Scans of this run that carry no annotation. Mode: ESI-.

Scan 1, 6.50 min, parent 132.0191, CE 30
- 77.013/999
- 91.029/387
- 79.097/193
- 90.862/180

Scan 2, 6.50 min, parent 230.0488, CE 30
- 215.758/999
- 121.128/904
- 146.078/897
- 85.035/895
- 96.135/864
- 70.938/792

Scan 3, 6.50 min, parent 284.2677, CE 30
- 284.268/999
- 184.043/9
- 145.953/8

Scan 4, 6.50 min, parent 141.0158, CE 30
- 141.019/999
- 78.043/593
- 81.959/587

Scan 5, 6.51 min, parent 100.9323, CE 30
- 100.932/999
- 99.925/750

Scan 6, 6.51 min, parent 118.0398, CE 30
- 118.040/999
- 91.029/503

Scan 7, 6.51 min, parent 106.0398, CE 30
- 106.040/999
- 84.274/30

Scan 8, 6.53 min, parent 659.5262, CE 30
- 481.295/999
- 444.867/661
- 456.500/601
- 94.069/571

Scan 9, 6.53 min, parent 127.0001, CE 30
- 83.482/999
- 109.662/897
- 77.004/882

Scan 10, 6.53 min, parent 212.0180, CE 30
- 148.112/999
- 146.097/427
- 141.000/304
- 92.049/262
- 136.043/230
- 156.011/217
- 134.027/56

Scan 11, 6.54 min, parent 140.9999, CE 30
- 114.008/999
- 125.928/682
- 118.050/674

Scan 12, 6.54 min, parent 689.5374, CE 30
- 465.702/999
- 510.280/751
- 121.153/733
- 94.921/684

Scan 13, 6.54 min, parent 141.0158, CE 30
- 141.020/999
- 89.263/493
- 126.542/473
- 80.732/453

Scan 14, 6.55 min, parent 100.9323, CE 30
- 100.932/999
- 99.925/836
- 101.060/22

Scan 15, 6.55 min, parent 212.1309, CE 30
- 148.112/999
- 146.096/456
- 92.049/294
- 141.000/269
- 136.043/224
- 156.012/179
- 134.027/51

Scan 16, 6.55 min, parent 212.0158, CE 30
- 148.112/999
- 146.096/414
- 141.000/299
- 92.049/296
- 136.043/223
- 156.011/206

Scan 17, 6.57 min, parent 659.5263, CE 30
- 481.299/999
- 220.107/334
- 283.983/307
- 242.264/264
- 156.175/246
- 283.261/231
- 88.019/227
- 417.041/218

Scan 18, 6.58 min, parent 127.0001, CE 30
- 107.013/999
- 95.597/822

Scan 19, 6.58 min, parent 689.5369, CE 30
- 304.247/999
- 257.882/759
- 167.848/659
- 681.192/645
- 77.880/531

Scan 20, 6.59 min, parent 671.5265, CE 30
- 220.673/999
- 220.651/991
- 102.105/862
- 519.993/853
- 120.043/842
- 236.610/795
- 120.825/707

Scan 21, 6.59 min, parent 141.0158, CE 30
- 141.019/999
- 87.294/413
- 73.548/407
- 123.373/402
- 105.862/392

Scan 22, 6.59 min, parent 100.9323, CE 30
- 100.932/999
- 73.525/23
- 78.202/21
- 83.139/20

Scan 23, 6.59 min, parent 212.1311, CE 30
- 148.112/999
- 146.096/419
- 141.000/294
- 92.049/287
- 136.043/221
- 156.011/192

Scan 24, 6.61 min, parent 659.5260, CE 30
- 481.296/999
- 220.657/731
- 83.949/507
- 101.335/452
- 73.962/418
- 75.257/418

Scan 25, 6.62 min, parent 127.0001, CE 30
- 118.567/999
- 70.286/997
- 116.623/821

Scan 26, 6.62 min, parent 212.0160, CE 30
- 148.112/999
- 146.096/446
- 141.000/342
- 92.049/275
- 136.042/222
- 156.012/193
- 134.027/55

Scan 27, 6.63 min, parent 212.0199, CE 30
- 148.112/999
- 146.097/526
- 92.049/283
- 141.000/274
- 136.043/239
- 156.012/208
- 134.027/57

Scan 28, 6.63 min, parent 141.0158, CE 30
- 141.019/999
- 92.996/491
- 73.143/464

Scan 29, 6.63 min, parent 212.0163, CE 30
- 148.112/999
- 146.096/408
- 92.049/303
- 141.001/293
- 156.012/206
- 136.043/200
- 134.027/58

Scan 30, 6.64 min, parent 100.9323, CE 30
- 100.932/999
- 87.831/18
- 90.121/18

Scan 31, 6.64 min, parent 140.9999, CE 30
- 114.009/999
- 73.938/880

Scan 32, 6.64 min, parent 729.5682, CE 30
- 281.249/999
- 282.252/835
- 729.565/528
- 310.284/201
- 309.282/170
- 283.266/158
- 465.314/66
- 464.311/59
- 402.331/58
- 304.229/57
- 544.532/48
- 566.307/48
- 78.958/47
- 457.482/45

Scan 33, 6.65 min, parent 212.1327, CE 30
- 148.112/999
- 146.097/391
- 92.049/293
- 141.001/267
- 136.043/241
- 156.011/188

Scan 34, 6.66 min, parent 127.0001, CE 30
- 84.077/999
- 109.114/871
- 118.986/829
- 78.075/775
- 118.897/751
- 98.096/741
- 91.956/733
- 82.867/712
- 113.843/689
- 119.065/640

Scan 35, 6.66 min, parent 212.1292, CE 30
- 148.112/999
- 146.097/429
- 141.000/291
- 92.049/266
- 156.011/225
- 136.043/202

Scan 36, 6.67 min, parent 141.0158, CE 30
- 141.019/999
- 70.018/810
- 75.915/734

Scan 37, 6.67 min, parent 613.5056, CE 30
- 481.300/999
- 304.233/364
- 545.025/296
- 226.916/280
- 127.066/279
- 114.936/252

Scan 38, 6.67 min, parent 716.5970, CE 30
- 680.618/999
- 716.593/973
- 365.343/187
- 269.249/156
- 255.234/154
- 464.459/127
- 259.944/115

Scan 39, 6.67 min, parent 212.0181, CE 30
- 148.112/999
- 146.097/455
- 92.049/303
- 141.000/294
- 136.043/211
- 156.011/192
- 134.027/52

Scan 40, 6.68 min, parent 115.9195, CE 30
- 115.920/999
- 89.013/689
- 99.924/139

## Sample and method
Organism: Homo sapiens
Acquired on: Thermo Q Exactive HF hybrid Orbitrap
Treatment: fatty acid supplementation
Mass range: lowmz
Material: iPSC-derived cardiomyocytes
Genotype: HADHA mutant
Time: 12 days
Method: reversed phase C18, negative mode
Title: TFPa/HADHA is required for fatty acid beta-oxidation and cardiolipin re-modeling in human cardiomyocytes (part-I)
